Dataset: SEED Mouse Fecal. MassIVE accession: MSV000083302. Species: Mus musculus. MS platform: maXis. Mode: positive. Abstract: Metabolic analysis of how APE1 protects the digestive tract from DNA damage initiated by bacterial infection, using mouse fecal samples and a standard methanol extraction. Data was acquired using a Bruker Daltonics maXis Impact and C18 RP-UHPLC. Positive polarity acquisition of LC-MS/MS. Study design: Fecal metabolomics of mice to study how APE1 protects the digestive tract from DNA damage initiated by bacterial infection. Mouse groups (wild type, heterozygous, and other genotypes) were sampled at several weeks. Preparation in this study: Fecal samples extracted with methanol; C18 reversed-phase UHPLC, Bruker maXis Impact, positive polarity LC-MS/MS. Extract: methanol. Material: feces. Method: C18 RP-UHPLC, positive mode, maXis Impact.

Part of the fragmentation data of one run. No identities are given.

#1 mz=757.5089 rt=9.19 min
89.0590	3
117.0901	4
123.0405	5
133.0854	3
137.0565	3
157.1222	2
175.1312	3
181.0817	3
195.0999	2
197.0770	5
209.0776	4
223.0907	4
237.1091	3
251.1220	3
255.1196	3
311.1451	2
389.2431	3
447.2881	4
505.3293	3
563.3709	4
621.4078	3
757.5085	100

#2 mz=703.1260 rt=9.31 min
97.0662	4
123.0402	12
133.0848	8
137.0564	8
177.1117	5
181.0818	10
183.0606	4
195.0984	5
197.0764	8
209.0785	5
211.0903	4
235.1291	5
237.1039	4
255.1180	9
269.1355	5
295.1460	6
329.1549	8
343.1700	5
385.1784	5
387.1885	6
701.5410	7
703.1212	100

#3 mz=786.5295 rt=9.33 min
117.0902	3
123.0401	4
133.0840	3
137.0549	2
175.1304	3
177.1116	2
181.0813	2
195.0975	2
197.0765	2
211.0901	1
223.0934	1
233.1726	2
255.1160	2
329.1520	2
389.2456	2
447.2872	3
505.3278	2
563.3716	2
621.4086	3
622.4140	2
679.4470	3
786.5291	100

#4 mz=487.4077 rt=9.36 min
121.1004	5
123.0396	9
137.0558	7
165.0902	3
179.0674	4
181.0837	9
183.0616	5
195.0963	6
197.0764	10
209.0751	9
211.0899	3
223.0931	7
237.1085	5
251.1204	4
255.1168	8
267.1146	4
283.1111	5
329.1534	3
357.1421	4
485.2698	3
485.3904	12
487.4077	100

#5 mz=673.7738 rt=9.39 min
117.0897	5
123.0408	9
137.0542	8
181.0794	6
193.0803	5
195.0970	8
197.0761	5
209.0770	6
221.1115	5
237.1053	4
255.1172	10
295.1446	4
311.1388	4
313.1583	6
325.1601	5
329.1519	11
341.1500	5
369.1794	4
447.2746	4
563.3656	4
671.5035	5
673.7689	100

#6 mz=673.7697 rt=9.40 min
117.0885	7
123.0397	15
133.0836	5
137.0562	9
179.0648	5
181.0817	7
193.0812	7
195.0946	11
197.0766	9
209.0711	5
211.0912	5
223.0893	5
237.1056	7
255.1149	10
311.1411	5
313.1561	7
329.1525	13
385.1741	5
447.2887	5
505.3228	5
671.5281	5
673.7658	100

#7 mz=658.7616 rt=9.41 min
123.0392	23
123.0786	6
137.0560	9
175.1303	6
181.0809	11
193.0790	6
195.0966	6
197.0746	9
209.0734	7
211.0896	7
237.1062	6
253.1011	6
255.1165	10
267.1164	6
323.1429	6
329.1490	8
341.1551	7
343.1671	5
355.1665	6
385.1743	6
399.1954	6
658.7569	100

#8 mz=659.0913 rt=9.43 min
115.0720	4
117.0890	5
123.0396	14
137.0548	6
139.0708	4
175.1290	5
181.0793	9
195.0950	7
197.0750	8
209.0737	7
223.0914	5
237.1065	4
255.1136	5
271.1083	5
295.1430	5
311.1398	6
313.1568	4
329.1526	10
341.1501	4
447.2826	5
657.4874	7
659.0882	100

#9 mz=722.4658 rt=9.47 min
89.0586	4
99.0786	4
117.0894	4
123.0390	9
133.0831	8
137.0553	4
175.1290	5
179.0644	4
181.0798	6
195.0954	6
197.0746	8
209.0734	4
237.1039	4
255.1159	4
295.1458	3
329.1468	6
341.1480	4
367.1658	3
385.1712	4
387.1912	3
403.1864	4
722.4622	100

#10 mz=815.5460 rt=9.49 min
117.0890	3
123.0408	2
133.0844	1
137.0552	1
157.1029	2
157.1188	2
175.1308	2
181.0800	2
186.1200	2
195.0968	1
233.1710	2
389.2469	2
447.2862	4
448.2866	1
505.3291	3
563.3681	3
621.4094	3
622.4138	1
679.4562	2
737.4899	2
813.3954	1
815.5456	100

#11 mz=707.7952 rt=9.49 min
89.0585	4
99.0772	4
103.0738	3
113.0572	3
123.0408	10
133.0836	6
181.0803	4
193.0820	3
197.0769	5
209.0766	5
211.0912	3
221.1116	3
223.0925	4
237.1046	3
251.1209	3
255.1164	5
293.1666	3
329.1540	8
367.1676	3
403.1884	5
705.3530	3
707.7899	100

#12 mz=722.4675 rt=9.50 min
89.0592	4
99.0790	3
117.0893	5
123.0396	6
123.0787	5
133.0849	4
137.0567	4
163.0701	3
177.1110	5
181.0819	5
193.0810	4
195.0981	6
197.0749	6
209.0746	5
237.1057	7
255.1152	5
295.1484	3
311.1391	3
329.1579	4
387.1941	4
403.1855	4
722.4662	100

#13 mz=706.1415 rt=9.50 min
99.0796	37
117.0891	40
123.0403	100
133.0839	48
137.0565	69
175.1311	38
177.1098	36
181.0811	70
195.0957	38
197.0739	75
209.0772	53
211.0928	45
223.0918	32
237.1077	54
255.1168	52
267.1154	40
269.1298	32
329.1544	58
385.1781	44
403.1855	33
702.4494	34
703.3404	30

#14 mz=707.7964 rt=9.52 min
123.0409	10
137.0558	7
175.1310	4
181.0809	4
183.0620	3
195.0957	4
197.0775	5
209.0788	4
211.0929	4
221.1122	3
237.1075	4
255.1183	3
271.1120	4
325.1629	3
329.1532	7
341.1514	3
365.1924	4
385.1812	3
403.1901	3
447.2767	4
705.3670	4
707.7939	100

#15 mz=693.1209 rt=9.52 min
117.0905	6
123.0401	7
123.0809	3
133.0856	4
137.0543	3
177.1100	4
181.0821	4
195.0984	5
197.0766	5
209.0745	4
211.0956	3
237.1079	3
251.1232	3
253.1018	4
271.1120	3
295.1487	3
329.1522	7
351.1702	3
369.1851	3
417.2602	3
691.4363	3
693.1177	100

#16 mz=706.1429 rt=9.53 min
123.0406	88
133.0844	37
181.0815	58
183.0596	36
193.0813	42
195.0967	47
197.0761	75
211.0889	39
223.0918	34
237.1069	48
253.1013	34
255.1176	55
295.1463	31
329.1532	100
385.1808	31
399.1955	40
403.1870	50
447.2832	43
702.4468	63
702.7798	35
703.4545	33
704.5366	31

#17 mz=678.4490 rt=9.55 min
115.0747	4
117.0894	6
123.0419	12
123.0801	4
133.0844	4
137.0554	5
175.1295	4
181.0827	7
193.0829	4
197.0749	7
209.0768	4
211.0914	5
223.0916	3
237.1061	4
255.1196	5
271.1122	4
329.1552	6
341.1522	4
675.4371	4
675.6830	4
675.9280	4
678.4430	100

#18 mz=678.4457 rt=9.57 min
115.0746	3
117.0890	4
123.0408	11
133.0843	4
181.0805	6
193.0816	6
197.0765	8
209.0768	4
211.0920	4
221.1141	3
223.0916	5
237.1055	3
253.1021	4
253.1416	3
255.1178	7
329.1527	6
341.1561	3
403.1876	4
675.4268	3
675.5020	4
675.6796	4
678.4447	100

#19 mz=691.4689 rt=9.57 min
115.0747	37
117.0895	50
123.0415	81
133.0864	46
137.0552	64
181.0818	47
183.0608	41
193.0840	50
195.0992	47
197.0744	45
209.0762	65
237.1083	49
255.1182	81
329.1557	100
385.1774	46
389.2435	51
447.2806	63
505.3277	45
679.4462	41
687.7752	43
688.1157	46
688.4590	39

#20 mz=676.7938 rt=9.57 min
115.0749	34
117.0902	47
123.0417	100
137.0564	47
175.1320	42
177.0874	35
181.0831	45
193.0830	54
195.0971	46
197.0767	52
209.0776	40
211.0907	40
237.1071	39
255.1183	59
267.1162	32
313.1590	35
329.1531	61
341.1541	38
369.1845	38
563.3679	37
673.4348	33
673.5215	34

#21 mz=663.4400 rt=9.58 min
123.0404	12
123.0810	5
137.0573	10
153.0517	5
179.1014	4
181.0824	9
195.0958	5
197.0775	6
209.0761	6
211.0922	4
255.1216	4
267.1185	5
311.1443	4
329.1524	8
341.1564	5
345.1491	4
357.1472	4
495.2628	5
660.5155	5
661.5024	5
661.5358	5
663.4355	100

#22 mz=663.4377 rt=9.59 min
117.0893	5
123.0409	11
123.0802	4
137.0560	5
153.0506	3
175.1301	6
177.0900	3
181.0836	5
193.0819	6
195.0991	6
197.0772	7
211.0922	3
237.1096	4
255.1192	6
329.1541	7
341.1536	3
389.2543	3
433.2699	3
447.2917	4
661.3405	3
661.5182	4
663.4345	100

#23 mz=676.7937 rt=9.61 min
89.0588	32
117.0915	43
123.0409	89
123.0785	32
137.0561	59
181.0822	54
193.0841	45
195.0984	50
197.0773	40
209.0767	42
211.0927	32
255.1188	45
271.1116	32
311.1425	41
313.1574	35
329.1551	100
341.1560	32
343.1697	34
369.1831	44
447.2880	49
505.3285	48
673.4312	55

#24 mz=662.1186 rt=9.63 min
117.0906	68
123.0410	100
137.0562	68
153.0508	38
175.1320	52
181.0811	40
193.0834	42
195.1014	59
197.0777	82
209.0787	48
211.0933	42
237.1086	39
255.1174	43
325.1588	38
329.1561	81
341.1537	46
345.1451	37
389.2474	49
447.2892	60
519.3215	38
659.5163	90
660.5173	45

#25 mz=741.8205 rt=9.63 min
89.0594	2
115.0757	3
117.0902	4
123.0410	6
133.0856	7
137.0573	4
177.1114	4
181.0814	5
193.0832	4
197.0774	4
209.0778	4
211.0936	4
237.1076	4
253.1026	3
253.1381	3
255.1197	4
267.1174	4
295.1484	3
381.1873	3
739.3685	3
739.4740	3
741.8184	100

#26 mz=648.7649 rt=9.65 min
121.0632	4
123.0410	9
123.0822	4
137.0574	5
179.0673	3
181.0815	6
183.0614	4
197.0781	9
209.0771	5
235.1304	3
237.1096	4
255.1192	6
311.1451	3
313.1601	3
329.1571	11
345.1499	3
389.2476	3
447.2886	6
621.4111	3
645.5250	5
646.5273	3
648.7617	100

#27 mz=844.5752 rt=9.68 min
99.0795	1
117.0901	2
123.0398	1
133.0859	1
137.0565	1
157.1041	1
157.1204	1
175.1325	2
186.1239	1
197.0774	1
233.1731	1
331.2115	1
389.2476	2
447.2913	3
505.3320	3
563.3748	2
621.4141	4
679.4535	2
680.4572	1
737.5015	2
795.5440	2
844.5747	100

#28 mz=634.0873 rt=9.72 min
123.0413	14
137.0560	6
181.0843	8
193.0822	6
195.0974	5
197.0770	10
209.0750	5
211.0954	4
223.0914	5
237.1079	5
251.1229	4
253.1384	4
255.1215	7
313.1615	5
325.1616	4
329.1557	17
341.1573	4
389.2440	4
447.2922	4
571.4957	4
631.5104	5
634.0855	100

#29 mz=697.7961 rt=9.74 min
99.0798	3
117.0903	4
123.0408	7
137.0574	4
175.1339	2
179.0678	3
179.1046	3
181.0824	3
183.0622	2
193.0830	2
195.0972	3
197.0765	6
209.0776	4
211.0939	4
237.1090	3
255.1196	2
267.1158	2
271.1125	3
329.1555	2
337.1593	2
695.3338	2
697.7928	100

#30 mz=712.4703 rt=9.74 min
99.0799	3
115.0740	3
117.0902	6
123.0415	7
133.0849	4
137.0560	4
181.0820	3
197.0781	6
209.0759	5
211.0919	3
237.1096	4
255.1178	4
267.1194	4
311.1451	3
329.1555	4
341.1557	3
389.2384	4
447.2881	7
505.3326	3
563.3643	3
621.4114	4
712.4677	100
